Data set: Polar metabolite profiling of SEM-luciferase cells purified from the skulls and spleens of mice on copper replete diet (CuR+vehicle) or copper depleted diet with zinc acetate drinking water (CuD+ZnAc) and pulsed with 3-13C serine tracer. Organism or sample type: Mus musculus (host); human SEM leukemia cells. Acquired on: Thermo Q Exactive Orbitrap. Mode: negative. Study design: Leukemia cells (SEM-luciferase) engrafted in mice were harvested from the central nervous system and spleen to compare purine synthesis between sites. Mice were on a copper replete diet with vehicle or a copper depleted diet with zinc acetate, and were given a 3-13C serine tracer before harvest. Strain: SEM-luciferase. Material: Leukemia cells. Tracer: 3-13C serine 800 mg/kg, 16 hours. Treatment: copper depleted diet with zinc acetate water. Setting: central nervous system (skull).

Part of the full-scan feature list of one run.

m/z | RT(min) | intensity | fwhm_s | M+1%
71.014 | 7.60 | 6.0e6 | 7 | -
115.004 | 7.62 | 6.7e7 | 21 | 5
145.009 | 7.62 | 1.2e7 | 19 | -
161.009 | 7.63 | 5.1e6 | 31 | -
337.042 | 7.63 | 4.5e6 | 37 | 19
308.099 | 7.63 | 4.5e6 | 14 | -
144.968 | 7.63 | 4.3e6 | 14 | -
145.062 | 7.63 | 4.1e6 | 5 | -
145.010 | 7.65 | 1.1e7 | 6 | -
99.009 | 7.65 | 8.7e6 | 31 | -
182.010 | 7.65 | 5.0e6 | 41 | -
130.062 | 7.65 | 4.5e6 | 15 | -
142.999 | 7.67 | 4.6e7 | 30 | 6
135.030 | 7.67 | 2.8e7 | 14 | -
154.062 | 7.67 | 2.7e7 | 9 | 7
231.051 | 7.67 | 6.9e6 | 11 | 14
118.051 | 7.69 | 6.0e7 | 13 | 5
87.009 | 7.69 | 1.4e7 | 18 | -
391.034 | 7.69 | 4.7e6 | 13 | 13
226.997 | 7.71 | 1.1e8 | 14 | 7
176.028 | 7.71 | 7.9e7 | 14 | -
129.020 | 7.71 | 2.9e7 | 40 | -
208.986 | 7.71 | 2.3e7 | 37 | -
210.983 | 7.71 | 7.8e6 | 33 | 7
175.017 | 7.71 | 7.7e6 | 11 | -
175.033 | 7.71 | 6.6e6 | 10 | -
323.063 | 7.71 | 5.9e6 | 25 | 17
226.013 | 7.71 | 4.9e6 | 46 | 12
292.073 | 7.73 | 4.2e7 | 17 | 9
165.041 | 7.75 | 2.4e8 | 11 | 5
195.051 | 7.75 | 4.4e7 | 10 | 7
242.080 | 7.75 | 3.7e7 | 17 | 9
175.019 | 7.75 | 7.3e6 | 10 | -
111.009 | 7.75 | 5.9e6 | 48 | 7
96.970 | 7.77 | 1.5e7 | 22 | -
88.040 | 7.77 | 9.9e6 | 5 | -
311.063 | 7.77 | 5.6e6 | 9 | 14
339.075 | 7.79 | 2.8e7 | 10 | 12
338.079 | 7.79 | 6.3e6 | 10 | -
369.086 | 7.79 | 4.3e6 | 10 | 13
